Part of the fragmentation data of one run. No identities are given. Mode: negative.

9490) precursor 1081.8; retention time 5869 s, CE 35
strong (>30%): 749.5 750.7 751.5 844.7
medium (5-30%): 843.7 1045.4 1066.8 1073.5 1082.2
weak (<5%): 810.8 845.7 940.1 1052.4 1076.3

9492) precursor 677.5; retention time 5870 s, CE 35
strong (>30%): 660.2
medium (5-30%): 255.2 348.4 440.6 503.9 517.4 530.2 594.3 597.2 606.0 632.3 633.3 634.5 642.5

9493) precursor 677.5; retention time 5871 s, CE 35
strong (>30%): 271.4 341.5 411.9 533.6 604.7 617.7 633.1 635.6 642.7 643.6 660.8 661.6 662.5 665.9

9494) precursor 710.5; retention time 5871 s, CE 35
strong (>30%): 279.3 280.2
medium (5-30%): 387.3 388.4 447.3 692.4
weak (<5%): 482.5 664.1 666.5 667.2 670.4 693.3 694.8 710.8

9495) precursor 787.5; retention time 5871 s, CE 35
strong (>30%): 456.3 457.3 751.7 769.2
medium (5-30%): 412.7 441.4 442.4 454.4 659.2 700.8 744.4 749.6 770.2 778.1

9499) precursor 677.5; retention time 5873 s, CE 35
strong (>30%): 243.1 271.0 410.9 427.0 433.0 607.0 633.2 641.5 643.7 661.2 671.6
medium (5-30%): 330.9 625.7 651.6

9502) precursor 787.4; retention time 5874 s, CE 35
strong (>30%): 456.3 457.3
medium (5-30%): 455.2 713.7 749.7 751.6 769.4 787.6
weak (<5%): 291.1 454.3 733.3 748.6 750.4 770.4

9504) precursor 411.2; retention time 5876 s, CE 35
strong (>30%): 339.4 393.4
medium (5-30%): 281.4 349.4 353.1 357.3 365.3 367.3 375.1 390.4 391.1 392.4 395.2 411.1

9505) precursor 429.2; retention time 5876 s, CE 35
strong (>30%): 339.4 341.2 411.4
medium (5-30%): 145.1 326.8 343.3 355.4 357.3 365.1 393.3 399.2 410.4 412.1 413.4

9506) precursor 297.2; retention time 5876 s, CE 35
strong (>30%): 253.3 279.3
medium (5-30%): 183.0 225.2 261.8
weak (<5%): 197.1 198.0 213.1 235.2 237.4

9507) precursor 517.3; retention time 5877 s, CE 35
strong (>30%): 463.5
medium (5-30%): 471.1 473.4 475.2 499.5
weak (<5%): 242.9 281.3 302.1 403.8 445.6 453.3 455.4 479.4 480.1

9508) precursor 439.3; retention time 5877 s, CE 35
strong (>30%): 273.3 395.4 403.4 420.8 421.6
medium (5-30%): 241.7 333.2 339.4 349.2 355.2 367.2 377.5 393.0 396.2

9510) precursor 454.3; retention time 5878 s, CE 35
strong (>30%): 408.5
medium (5-30%): 407.4 436.1

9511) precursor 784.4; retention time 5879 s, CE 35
strong (>30%): 454.2 455.3
medium (5-30%): 740.0 749.2 749.9 767.2 768.2
weak (<5%): 439.6 531.8 731.0 741.8 777.3

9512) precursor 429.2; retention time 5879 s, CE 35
strong (>30%): 313.3 339.3 341.4 393.4 411.0
medium (5-30%): 161.1 281.6 325.5 343.3 355.1 357.4 385.4 411.6 414.4

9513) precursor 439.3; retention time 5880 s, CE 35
strong (>30%): 395.3 421.2
medium (5-30%): 323.5 351.5 367.6 375.2 383.1 385.4 393.2 397.3 401.3 403.5 422.2 439.2

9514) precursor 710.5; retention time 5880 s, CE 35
strong (>30%): 279.2 387.3
medium (5-30%): 280.2 388.4 447.5 692.4 694.8 710.8
weak (<5%): 405.4 626.4 664.0 665.6 667.1 693.4

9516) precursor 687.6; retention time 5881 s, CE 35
strong (>30%): 641.7
weak (<5%): 607.8 627.7 669.5 687.9

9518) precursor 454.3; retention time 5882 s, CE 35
strong (>30%): 408.5
medium (5-30%): 407.5 436.2

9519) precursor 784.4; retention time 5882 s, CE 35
strong (>30%): 454.2 455.3
medium (5-30%): 439.3 748.6 749.6 767.1
weak (<5%): 673.9 716.8 740.4 741.2 768.0

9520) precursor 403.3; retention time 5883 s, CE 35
strong (>30%): 339.2 384.6 385.4 387.4
medium (5-30%): 135.0 150.7 305.3 319.5 334.9 358.6 359.5 360.1 367.1 397.2

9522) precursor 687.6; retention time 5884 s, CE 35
strong (>30%): 641.8
weak (<5%): 669.2

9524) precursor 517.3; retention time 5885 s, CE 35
strong (>30%): 463.5
medium (5-30%): 411.6 431.4 471.2 471.9 473.5 481.4 489.0 498.9 499.7 501.2
weak (<5%): 387.1 460.9 502.4

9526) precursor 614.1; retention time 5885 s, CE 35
strong (>30%): 540.4 545.7 568.2 570.1 594.9 595.8
medium (5-30%): 387.1 407.6 413.2 571.0 575.9 596.5 599.5 614.2

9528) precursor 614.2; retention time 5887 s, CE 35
strong (>30%): 488.3 546.3 570.3 586.8 595.8 596.6
medium (5-30%): 284.3 325.4 360.8 527.6 533.5 559.6 578.4 604.7

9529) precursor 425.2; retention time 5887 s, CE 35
strong (>30%): 335.3 353.4 371.3 379.4 381.3 389.1 407.1
medium (5-30%): 243.4 256.5 327.4 331.3 365.4 408.1 409.4

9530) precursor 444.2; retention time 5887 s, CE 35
strong (>30%): 354.4 387.4 388.5 389.3 425.4
medium (5-30%): 298.5 329.5 348.9 372.2 375.7 390.6 397.7 400.1 408.5

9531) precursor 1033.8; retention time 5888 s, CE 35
strong (>30%): 764.6 1015.7 1033.8
medium (5-30%): 505.6 969.1 979.5 987.5 1005.1 1017.0

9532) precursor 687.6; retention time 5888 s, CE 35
strong (>30%): 643.7
medium (5-30%): 435.1 581.3 642.8 646.0 654.6
weak (<5%): 306.9 406.4 469.4 561.2 574.5 607.7 621.4 672.3

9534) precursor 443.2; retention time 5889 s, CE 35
strong (>30%): 387.5 389.5 426.0
medium (5-30%): 334.1 369.5 372.2 386.9 388.4 390.5 398.0 399.8 408.5 416.3 427.3

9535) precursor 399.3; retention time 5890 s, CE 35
strong (>30%): 381.3 382.0
medium (5-30%): 325.4 343.4 345.5 355.3 364.0
weak (<5%): 188.9 286.3 301.2 311.4 337.3 367.3 371.2

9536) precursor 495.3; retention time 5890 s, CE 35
strong (>30%): 431.1
medium (5-30%): 459.3 477.2 478.6
weak (<5%): 399.2 405.5 449.1 451.5 452.5

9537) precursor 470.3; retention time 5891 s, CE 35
strong (>30%): 426.3
medium (5-30%): 451.4 452.3
weak (<5%): 453.5 455.3

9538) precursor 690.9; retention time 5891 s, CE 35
strong (>30%): 476.5 644.3 645.0 645.7 672.3 673.7
medium (5-30%): 375.5 508.5 524.6 558.6 616.1 650.7 655.4 674.8

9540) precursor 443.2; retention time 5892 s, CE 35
strong (>30%): 381.1
medium (5-30%): 208.9 271.2 301.1 387.0 388.5 389.4 390.3 399.1 400.3 407.4 409.4 426.6 427.4

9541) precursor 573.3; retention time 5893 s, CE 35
strong (>30%): 519.5
medium (5-30%): 527.3 529.1 555.5
weak (<5%): 303.8 421.0 429.2 515.6 516.5 520.1 537.1 556.4 573.7

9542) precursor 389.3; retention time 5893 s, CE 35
strong (>30%): 371.3
medium (5-30%): 372.4 373.4
weak (<5%): 374.4

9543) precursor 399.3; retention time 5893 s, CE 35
strong (>30%): 343.4 364.0 381.3 382.0
medium (5-30%): 271.4 297.3 325.4 337.5 339.3 341.6 345.3 353.2 355.3 363.3

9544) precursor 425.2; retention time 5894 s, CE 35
strong (>30%): 335.3 353.4 379.3 407.3
medium (5-30%): 226.0 263.1 277.4 295.4 357.2 363.5 371.1 381.4 389.0 408.6

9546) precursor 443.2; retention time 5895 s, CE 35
strong (>30%): 353.4 387.5
medium (5-30%): 179.1 237.0 335.3 337.2 355.4 388.5 389.4 390.4 399.2 407.4 415.0 425.2

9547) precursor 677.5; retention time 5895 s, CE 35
strong (>30%): 512.4 569.4 611.5 613.3 619.8 631.0 631.9 659.3 660.1 669.0 677.9
medium (5-30%): 322.0 583.3 596.8

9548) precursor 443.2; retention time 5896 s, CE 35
strong (>30%): 381.1 427.2
medium (5-30%): 271.2 337.4 339.6 353.2 388.5 389.4 399.0 400.7 407.2 409.5
weak (<5%): 370.4 390.8

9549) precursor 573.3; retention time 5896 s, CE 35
strong (>30%): 519.5
medium (5-30%): 529.1 555.2
weak (<5%): 498.6 516.4 527.3 535.5 554.2 556.2 573.1

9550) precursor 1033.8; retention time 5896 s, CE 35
strong (>30%): 693.9 705.4 755.5 821.5 948.3 989.6 1016.4 1024.1 1026.9
medium (5-30%): 703.7 780.3 969.6 1014.1 1018.1

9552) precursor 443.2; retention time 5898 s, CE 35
strong (>30%): 353.3 387.5
medium (5-30%): 293.0 313.4 335.3 337.5 381.4 389.3 397.1 399.6 407.4 424.2 424.8 425.5

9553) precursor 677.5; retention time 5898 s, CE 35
strong (>30%): 497.0 551.4 613.0 631.1 633.3 634.0 642.2 659.0 660.1
medium (5-30%): 273.1 623.3 632.0 635.1 643.5

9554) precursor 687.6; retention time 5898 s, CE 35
strong (>30%): 642.7
weak (<5%): 581.1 643.6 644.6 649.4 670.6

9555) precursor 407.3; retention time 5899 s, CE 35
strong (>30%): 389.3

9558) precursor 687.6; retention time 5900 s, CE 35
strong (>30%): 642.8
medium (5-30%): 581.0 642.1
weak (<5%): 317.4 466.7 606.2 670.0 671.5 673.3

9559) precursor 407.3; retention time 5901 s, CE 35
strong (>30%): 389.4

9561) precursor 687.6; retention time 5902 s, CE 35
strong (>30%): 643.7
medium (5-30%): 299.4 581.1 671.4 672.2
weak (<5%): 311.3 343.2 639.5 641.8 644.8 653.5 667.6 670.7 681.5

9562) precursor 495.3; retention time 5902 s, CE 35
strong (>30%): 431.1
medium (5-30%): 451.5 477.4
weak (<5%): 254.8 456.9 465.0 467.6 475.3 476.3 478.4 479.3

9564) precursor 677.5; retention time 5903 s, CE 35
strong (>30%): 508.2 632.3 634.5 636.5 650.3 660.1 661.2
medium (5-30%): 274.0 549.1 594.1 614.1 631.3 656.0 663.0

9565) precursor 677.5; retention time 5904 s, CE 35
strong (>30%): 661.1
medium (5-30%): 271.3 349.6 549.4 607.0 615.0 617.1 633.0 635.5 643.5 661.8 675.8
weak (<5%): 375.1 427.1

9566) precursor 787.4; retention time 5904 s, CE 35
strong (>30%): 456.3 457.4
medium (5-30%): 454.2 455.3 742.3 749.6 750.6 751.6 769.3
weak (<5%): 441.3 442.2 533.5 741.2 743.8

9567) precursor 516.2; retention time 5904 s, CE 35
strong (>30%): 470.3 498.0 501.6
medium (5-30%): 194.9 263.1 265.3 371.0 436.5 443.2 469.7 477.3 498.8 500.6 515.9

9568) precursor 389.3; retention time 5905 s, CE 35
strong (>30%): 371.4
medium (5-30%): 372.4 373.3

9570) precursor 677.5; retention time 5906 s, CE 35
strong (>30%): 643.5 661.0
medium (5-30%): 213.5 277.4 343.3 381.9 426.9 595.9 601.7 614.4 633.4 634.2 635.2 662.1

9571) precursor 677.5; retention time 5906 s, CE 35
strong (>30%): 329.0 642.7 660.0 677.7
medium (5-30%): 322.1 348.0 398.1 616.2 622.1 632.2 634.3 635.2 659.1 660.6

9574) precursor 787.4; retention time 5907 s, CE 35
strong (>30%): 456.3 457.3
medium (5-30%): 441.2 455.3 729.6 741.2 749.2 750.8 751.6 769.1
weak (<5%): 454.2 493.1 714.3 732.7

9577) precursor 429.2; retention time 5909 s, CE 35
strong (>30%): 339.4 341.4 393.1 411.3
medium (5-30%): 130.3 263.4 307.5 321.4 323.3 343.4 353.2 357.2 385.7 413.8

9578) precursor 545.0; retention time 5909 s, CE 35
strong (>30%): 481.2
medium (5-30%): 499.3 500.3 501.5 526.6 527.7
weak (<5%): 498.2 507.3 516.6

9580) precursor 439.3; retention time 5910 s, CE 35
strong (>30%): 421.4
medium (5-30%): 334.0 351.3 355.3 358.3 367.5 377.4 385.4 395.5 402.0 403.3 404.2 411.4 420.4

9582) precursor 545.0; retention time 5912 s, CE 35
strong (>30%): 481.0
medium (5-30%): 341.2 498.9 499.8 500.6 501.4 526.5
weak (<5%): 339.4 375.6 457.3 458.6 491.5 527.8 539.4

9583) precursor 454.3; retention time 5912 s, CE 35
strong (>30%): 408.4
medium (5-30%): 407.3 436.0

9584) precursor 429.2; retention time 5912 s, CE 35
strong (>30%): 339.4 341.1
medium (5-30%): 158.7 273.2 325.5 343.3 355.5 357.4 382.9 383.5 387.1 393.2 410.6 411.4

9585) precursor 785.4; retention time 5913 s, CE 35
strong (>30%): 454.2 455.3
medium (5-30%): 740.7 748.9 749.8 767.2
weak (<5%): 439.2 440.2 730.8 748.3 768.1 776.3

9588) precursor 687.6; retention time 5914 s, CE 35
strong (>30%): 641.8
weak (<5%): 651.6 669.3 670.0 670.9

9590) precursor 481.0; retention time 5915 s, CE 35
strong (>30%): 169.0 281.1 330.9 434.9 449.3 462.4 463.3
medium (5-30%): 412.6 418.5 419.4 434.3 435.6 437.0 481.0

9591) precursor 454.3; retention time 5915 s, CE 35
strong (>30%): 408.4
medium (5-30%): 407.4
weak (<5%): 436.2

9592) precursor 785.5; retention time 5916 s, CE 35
strong (>30%): 454.2 455.3
medium (5-30%): 439.3 741.0 748.7 749.6 767.3
weak (<5%): 286.3 710.1 712.2 738.9 739.6 768.3 769.4

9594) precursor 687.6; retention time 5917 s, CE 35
strong (>30%): 641.7
weak (<5%): 669.2 670.1 671.3

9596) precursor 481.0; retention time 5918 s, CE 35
strong (>30%): 281.0 331.0 437.4 449.4 463.3
medium (5-30%): 169.1 213.1 410.0 413.0 419.0 434.3 435.2 462.2 464.2

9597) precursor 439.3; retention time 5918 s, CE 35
strong (>30%): 367.3 395.3 421.4
medium (5-30%): 209.0 275.1 331.2 349.3 377.6 384.7 390.9 393.1 396.1 401.2 403.3

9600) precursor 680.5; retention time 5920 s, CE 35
strong (>30%): 540.5 608.7 634.1 635.0 636.1 644.4 662.1 663.0
medium (5-30%): 332.1 431.5 526.4 561.4 601.6 624.8

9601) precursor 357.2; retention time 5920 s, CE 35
strong (>30%): 339.3
medium (5-30%): 201.1 341.3
weak (<5%): 185.2 215.1 217.4 263.2 297.4 299.2 313.1 323.4

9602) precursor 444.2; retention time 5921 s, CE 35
strong (>30%): 387.5 388.5 389.4 425.9
medium (5-30%): 209.0 225.1 298.4 353.4 397.3 399.3 400.5 427.0
weak (<5%): 376.9 408.3

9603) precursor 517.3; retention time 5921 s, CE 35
strong (>30%): 463.5
medium (5-30%): 471.2 473.4 499.4
weak (<5%): 231.6 339.7 457.3 474.9 479.4 498.3 501.5 513.3

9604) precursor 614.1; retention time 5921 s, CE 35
strong (>30%): 351.3 545.0 555.3 567.6 568.3 595.2 595.8 596.4 599.5 613.8
medium (5-30%): 478.3 570.9 578.4 579.6

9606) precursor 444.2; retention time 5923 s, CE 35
strong (>30%): 387.4 388.6
medium (5-30%): 313.6 354.3 372.8 389.3 390.4 398.1 399.4 400.3 408.4 416.4 426.1 429.7

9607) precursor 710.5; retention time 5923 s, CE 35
strong (>30%): 279.3
medium (5-30%): 280.3 387.5 447.5 692.4
weak (<5%): 388.4 444.2 457.0 651.2 664.5 665.7 682.9 691.4 694.0

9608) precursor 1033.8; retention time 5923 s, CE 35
strong (>30%): 972.4 1013.1 1015.1 1025.3
medium (5-30%): 326.6 704.1 707.5 755.3 768.4 925.5 945.1 994.3 1016.3 1018.4

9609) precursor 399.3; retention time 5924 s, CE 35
strong (>30%): 381.2 381.9
medium (5-30%): 325.2 327.3 339.4 343.4 345.2 353.2 355.3 363.0 364.0 399.5
weak (<5%): 265.3 341.4

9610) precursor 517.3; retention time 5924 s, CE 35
strong (>30%): 463.4
medium (5-30%): 253.1 399.3 437.2 471.4 473.3 475.5 499.3 501.0 511.2
weak (<5%): 362.1 481.2 504.0 517.2

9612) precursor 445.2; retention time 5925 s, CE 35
strong (>30%): 381.1 427.3
medium (5-30%): 337.3 351.3 353.2 355.5 388.5 389.5 398.5 399.2 401.3 409.4 417.0 429.2

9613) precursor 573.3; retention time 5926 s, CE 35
strong (>30%): 519.4
medium (5-30%): 555.2
weak (<5%): 527.6 529.2 535.3 537.6 556.2

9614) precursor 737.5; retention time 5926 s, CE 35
strong (>30%): 422.2 483.6 523.6 540.9 551.3 577.6 674.5 681.8 720.5 737.8
medium (5-30%): 653.2 656.2 676.0 710.0

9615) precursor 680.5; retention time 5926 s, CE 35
strong (>30%): 616.7 621.5 662.3 663.1 680.8
medium (5-30%): 271.4 412.0 429.0 566.7 568.7 575.6 606.6 612.5 634.2

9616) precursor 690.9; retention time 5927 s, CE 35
strong (>30%): 644.6 672.1
medium (5-30%): 343.2 445.2 579.8 616.2 626.2 628.0 642.8 647.1 660.3 673.2 674.8 691.0

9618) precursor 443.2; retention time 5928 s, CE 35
strong (>30%): 353.3 387.4 389.4 407.4 425.1
medium (5-30%): 213.2 335.4 337.4 339.2 355.2 380.3 391.6 396.9 427.5

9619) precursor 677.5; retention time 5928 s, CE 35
strong (>30%): 463.0 592.3 605.4 623.5 631.2 633.3 650.3 659.2 671.6
medium (5-30%): 405.6 591.1 626.3 641.7 643.6

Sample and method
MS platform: LTQ-FT (Thermo Fisher Scientific)
Run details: blank injection
Title: LC-MS analysis of parsley
